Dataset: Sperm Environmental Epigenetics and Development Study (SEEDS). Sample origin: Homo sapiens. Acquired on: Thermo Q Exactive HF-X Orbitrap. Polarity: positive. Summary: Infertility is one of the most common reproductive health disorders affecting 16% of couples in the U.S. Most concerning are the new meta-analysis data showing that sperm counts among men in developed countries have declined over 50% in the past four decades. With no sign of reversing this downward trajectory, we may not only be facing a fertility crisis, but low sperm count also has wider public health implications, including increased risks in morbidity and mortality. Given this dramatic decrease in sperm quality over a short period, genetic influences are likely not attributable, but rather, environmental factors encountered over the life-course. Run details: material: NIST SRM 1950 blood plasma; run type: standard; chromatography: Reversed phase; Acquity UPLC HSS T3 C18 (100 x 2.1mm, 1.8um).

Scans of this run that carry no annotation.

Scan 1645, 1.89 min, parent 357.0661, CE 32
(116.966 | 20),
(142.982 | 23),
(166.982 | 16),
(168.998 | 11),
(184.993 | 100),
(211.008 | 25),
(227.003 | 15),
(235.009 | 6),
(239.115 | 4),
(253.018 | 17),
(271.029 | 61),
(313.040 | 10),
(357.070 | 8)

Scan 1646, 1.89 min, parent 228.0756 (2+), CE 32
(55.935 | 6),
(90.015 | 3),
(124.028 | 8),
(133.034 | 4),
(143.002 | 3),
(159.976 | 4),
(165.902 | 4),
(183.912 | 100),
(185.927 | 6),
(196.919 | 5),
(201.923 | 31),
(203.938 | 8),
(209.928 | 6),
(211.991 | 5),
(213.923 | 17),
(219.934 | 7),
(229.920 | 8),
(230.000 | 23)

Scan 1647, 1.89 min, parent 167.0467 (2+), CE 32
(55.935 | 7),
(56.965 | 4),
(69.034 | 7),
(71.929 | 11),
(72.937 | 9),
(80.993 | 6),
(84.960 | 100),
(89.940 | 10),
(90.015 | 12),
(90.948 | 11),
(91.941 | 9),
(99.003 | 27),
(102.970 | 10),
(104.949 | 12),
(105.935 | 82),
(106.965 | 16),
(106.992 | 10),
(107.951 | 7),
(111.024 | 13),
(117.935 | 11),
(121.008 | 19),
(123.945 | 27),
(125.002 | 9),
(125.020 | 7),
(125.961 | 4),
(130.966 | 6),
(131.952 | 7),
(135.945 | 9),
(139.018 | 19),
(143.002 | 8),
(148.976 | 10),
(149.023 | 18),
(149.046 | 6),
(149.961 | 62),
(152.971 | 4),
(161.012 | 6)

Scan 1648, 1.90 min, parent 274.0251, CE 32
(91.886 | 7),
(97.992 | 11),
(140.179 | 8),
(144.034 | 11),
(149.019 | 30),
(159.956 | 10),
(161.972 | 33),
(170.012 | 32),
(175.952 | 11),
(187.987 | 26),
(188.023 | 100),
(201.967 | 16),
(205.995 | 9),
(206.035 | 32),
(211.989 | 34),
(229.999 | 64)

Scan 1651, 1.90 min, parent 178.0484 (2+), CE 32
(55.935 | 29),
(71.929 | 17),
(72.937 | 19),
(74.953 | 12),
(83.930 | 7),
(84.938 | 11),
(84.959 | 5),
(88.022 | 25),
(88.931 | 5),
(89.940 | 11),
(90.948 | 28),
(96.937 | 6),
(102.948 | 28),
(104.964 | 6),
(105.935 | 100),
(107.951 | 9),
(114.948 | 6),
(117.934 | 13),
(118.943 | 35),
(123.946 | 39),
(125.962 | 6),
(130.944 | 8),
(131.951 | 7),
(132.958 | 14),
(135.946 | 20),
(136.954 | 16),
(141.935 | 27),
(145.966 | 6),
(149.962 | 38),
(150.969 | 4),
(153.955 | 5),
(159.946 | 90),
(161.012 | 5),
(163.940 | 35),
(167.971 | 8),
(181.951 | 15)

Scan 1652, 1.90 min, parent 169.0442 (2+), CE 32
(69.034 | 22),
(72.938 | 32),
(74.953 | 14),
(83.007 | 37),
(88.969 | 14),
(89.940 | 20),
(90.948 | 34),
(92.013 | 37),
(93.936 | 22),
(94.943 | 16),
(104.963 | 67),
(105.935 | 36),
(106.945 | 16),
(108.960 | 37),
(109.065 | 17),
(118.942 | 20),
(122.974 | 14),
(123.081 | 20),
(128.986 | 25),
(132.959 | 58),
(141.041 | 15),
(142.980 | 13),
(143.003 | 40),
(150.966 | 100),
(152.034 | 17),
(154.963 | 13),
(186.935 | 17),
(335.298 | 13)

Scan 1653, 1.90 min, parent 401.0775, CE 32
(54.442 | 5),
(56.681 | 5),
(69.196 | 5),
(86.139 | 5),
(126.254 | 4),
(145.609 | 5),
(149.019 | 100),
(275.048 | 34),
(309.661 | 6)

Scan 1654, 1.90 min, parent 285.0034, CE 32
(116.967 | 26),
(130.982 | 28),
(142.981 | 33),
(149.019 | 53),
(154.941 | 13),
(156.998 | 20),
(166.982 | 15),
(168.999 | 15),
(172.995 | 10),
(184.993 | 100),
(198.968 | 20),
(199.009 | 29),
(211.009 | 22),
(235.008 | 8),
(240.976 | 8),
(253.017 | 13),
(268.980 | 71),
(270.971 | 21),
(271.030 | 49)

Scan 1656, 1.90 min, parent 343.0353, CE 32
(56.063 | 8),
(62.982 | 8),
(149.019 | 100),
(275.045 | 18)

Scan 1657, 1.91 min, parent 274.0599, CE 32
(143.962 | 19),
(149.019 | 20),
(161.974 | 35),
(170.014 | 37),
(187.990 | 25),
(188.023 | 100),
(206.031 | 25),
(211.985 | 26),
(229.999 | 69)

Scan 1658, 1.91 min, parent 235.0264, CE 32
(70.899 | 16),
(84.959 | 39),
(100.991 | 39),
(102.055 | 27),
(130.979 | 58),
(131.000 | 19),
(132.958 | 48),
(143.002 | 22),
(148.990 | 96),
(149.013 | 24),
(161.012 | 27),
(161.960 | 20),
(172.990 | 48),
(179.022 | 54),
(189.008 | 51),
(190.997 | 100),
(207.018 | 22),
(208.959 | 49)

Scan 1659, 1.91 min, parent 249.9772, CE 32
(161.962 | 88),
(186.020 | 85),
(217.987 | 100),
(232.075 | 88)

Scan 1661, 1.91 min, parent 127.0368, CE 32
(73.075 | 59),
(100.940 | 51),
(114.032 | 60),
(127.039 | 100)

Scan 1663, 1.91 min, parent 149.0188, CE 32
(55.935 | 31),
(62.982 | 34),
(65.039 | 13),
(71.930 | 16),
(72.937 | 13),
(84.960 | 39),
(93.013 | 20),
(105.935 | 100),
(106.992 | 40),
(111.023 | 30),
(121.009 | 26),
(121.029 | 71)

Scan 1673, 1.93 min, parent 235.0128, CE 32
(84.960 | 43),
(90.039 | 38),
(100.991 | 53),
(102.056 | 61),
(131.001 | 37),
(132.958 | 52),
(148.990 | 100),
(189.011 | 45),
(191.001 | 69),
(198.928 | 36),
(204.984 | 48),
(208.961 | 56),
(216.940 | 49)

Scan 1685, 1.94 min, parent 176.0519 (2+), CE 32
(55.935 | 35),
(66.520 | 15),
(71.929 | 22),
(72.937 | 50),
(82.933 | 17),
(84.960 | 22),
(87.044 | 27),
(90.948 | 59),
(103.940 | 22),
(105.935 | 28),
(114.984 | 16),
(115.967 | 38),
(118.956 | 69),
(129.784 | 15),
(129.982 | 22),
(130.955 | 47),
(130.979 | 41),
(131.000 | 20),
(132.971 | 25),
(132.994 | 35),
(133.941 | 28),
(133.978 | 30),
(147.958 | 100),
(148.989 | 22),
(157.951 | 23),
(157.979 | 27),
(158.973 | 24),
(161.945 | 18),
(161.973 | 53),
(239.424 | 14)

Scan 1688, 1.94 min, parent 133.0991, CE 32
(56.943 | 8),
(74.953 | 5),
(86.096 | 22),
(86.953 | 4),
(87.100 | 100),
(88.968 | 4),
(104.963 | 5),
(118.943 | 3)

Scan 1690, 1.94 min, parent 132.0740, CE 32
(86.096 | 100)

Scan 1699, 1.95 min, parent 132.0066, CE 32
(86.096 | 100)

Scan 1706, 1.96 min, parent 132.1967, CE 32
(86.097 | 100)

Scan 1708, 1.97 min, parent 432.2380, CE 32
(56.965 | 4),
(170.050 | 8),
(171.034 | 6),
(188.060 | 9),
(189.043 | 6),
(206.072 | 20),
(283.136 | 4),
(301.143 | 57),
(319.154 | 100)

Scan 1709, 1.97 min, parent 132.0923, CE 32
(86.096 | 100)

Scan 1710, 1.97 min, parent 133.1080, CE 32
(56.943 | 7),
(74.952 | 5),
(86.097 | 27),
(86.953 | 5),
(87.100 | 100),
(88.968 | 5),
(100.932 | 4),
(104.963 | 4),
(133.104 | 4)

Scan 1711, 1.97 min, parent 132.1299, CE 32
(86.096 | 100)

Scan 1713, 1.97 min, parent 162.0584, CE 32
(53.940 | 10),
(69.934 | 8),
(70.942 | 6),
(73.011 | 100),
(74.006 | 5),
(82.934 | 4),
(83.941 | 4),
(84.960 | 34),
(87.944 | 4),
(88.953 | 5),
(102.969 | 4),
(103.039 | 5),
(103.940 | 31),
(115.939 | 3),
(115.967 | 23),
(116.071 | 4),
(116.948 | 6),
(118.955 | 13),
(119.963 | 3),
(121.950 | 13),
(129.947 | 10),
(130.956 | 9),
(131.963 | 5),
(133.941 | 12),
(133.978 | 19),
(134.957 | 4),
(143.963 | 7),
(145.032 | 60),
(145.942 | 8),
(147.957 | 62),
(159.957 | 3),
(162.059 | 9)

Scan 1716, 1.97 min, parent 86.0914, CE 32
(53.002 | 100),
(69.070 | 100)

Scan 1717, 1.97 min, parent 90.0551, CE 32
(70.065 | 4),
(71.930 | 7),
(71.952 | 3),
(72.081 | 100),
(72.937 | 44)

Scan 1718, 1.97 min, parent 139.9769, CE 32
(74.097 | 100),
(79.949 | 4),
(82.063 | 4),
(94.065 | 4),
(96.079 | 16),
(96.090 | 3),
(112.040 | 4),
(114.089 | 19),
(116.967 | 5),
(122.032 | 4),
(122.058 | 4),
(122.102 | 4),
(129.984 | 5),
(130.982 | 11)

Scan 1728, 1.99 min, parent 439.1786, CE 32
(231.084 | 100)

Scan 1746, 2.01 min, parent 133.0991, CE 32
(56.943 | 44),
(72.937 | 18),
(74.953 | 31),
(86.096 | 36),
(86.953 | 26),
(87.100 | 100),
(88.932 | 6),
(88.968 | 32),
(90.947 | 11),
(100.932 | 22),
(102.947 | 10),
(104.963 | 31),
(118.943 | 23)
